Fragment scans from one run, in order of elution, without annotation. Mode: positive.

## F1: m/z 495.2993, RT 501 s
495.5682/100%
495.2958/81%
495.3862/5%
495.2225/4%
494.8774/2%
495.4968/1%
495.7004/1%

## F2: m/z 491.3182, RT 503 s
137.1303/100%
357.1909/66%
355.1836/57%

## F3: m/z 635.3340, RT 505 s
635.3286/100%
307.1727/79%
519.3510/11%
501.2225/5%
307.2684/4%

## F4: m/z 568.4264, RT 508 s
568.4251/100%
476.3590/25%
145.1002/19%
338.2553/15%
239.1794/11%
183.1152/10%
196.1217/9%
233.1404/7%
105.0708/6%
197.1311/6%
178.0775/6%
477.3551/6%
121.1003/5%
349.2482/5%
173.1273/5%
199.1427/5%
225.1682/5%
237.1621/4%
208.1255/4%
232.1785/4%
133.1016/4%
209.1371/4%
430.3159/4%
116.0599/4%
135.0842/4%
351.2680/3%
158.1034/3%
193.1048/3%

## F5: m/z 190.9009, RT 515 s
148.0913/100%
133.0772/96%
132.0403/25%

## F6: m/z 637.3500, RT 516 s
637.3528/100%
353.1714/27%
307.1629/24%
409.2064/8%
577.4587/8%
441.1707/7%
284.8068/4%
356.1656/3%
381.2530/2%

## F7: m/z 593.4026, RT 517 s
593.4005/100%
481.0542/16%
533.3709/10%
482.2715/10%
481.9878/3%

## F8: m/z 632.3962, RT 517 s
615.3680/100%
343.1913/89%
284.1811/76%
285.1859/47%
217.1240/31%
331.1826/27%
283.1768/22%
569.3578/22%
344.1873/19%
231.9128/17%
174.9532/14%
198.1353/12%
215.1086/12%
228.1289/12%
369.2078/11%
240.7692/11%
267.1796/9%
569.3945/9%
185.0934/8%
239.1064/8%
270.1546/8%
189.0905/8%
570.3673/7%
615.4107/7%
269.1524/6%
345.1580/4%
241.9367/4%

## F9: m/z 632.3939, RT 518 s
615.3672/100%
284.1737/59%
285.1806/43%
632.4007/30%
343.1795/20%
284.2231/16%
242.1221/15%
297.1736/14%
229.1237/14%
186.0980/12%
269.1392/12%
187.0185/10%
283.1751/10%
227.1060/9%
228.1198/9%
215.0997/9%
569.3466/8%
243.1440/8%
213.0897/7%
612.8583/6%
333.6653/4%

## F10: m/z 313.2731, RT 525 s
313.2701/100%
257.2520/87%
271.1651/82%
98.0928/78%
297.1257/44%
224.9780/37%
205.7883/22%

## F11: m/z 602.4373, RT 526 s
602.4341/100%
490.3170/33%
395.2916/20%
286.1906/13%
263.2685/10%

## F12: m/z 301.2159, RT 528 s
231.1322/100%
205.1221/55%
219.1379/50%
201.0914/26%
162.0679/23%
171.0831/16%
204.1063/14%
246.1009/14%
259.1912/14%
171.1195/13%
245.1476/13%
203.0993/12%
231.0930/10%
244.1463/10%
259.0504/8%
205.1898/8%
255.1519/8%
205.0702/7%
131.0441/4%

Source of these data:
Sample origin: Rosmarinus officinalis
MS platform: Maxis II qTOF
Material: leaf
Method: Maxis II qTOF
Setting: plant zone 2
Project: Rosmarinus officinalis - Rosemary plant - 3D molecular cartography
MassIVE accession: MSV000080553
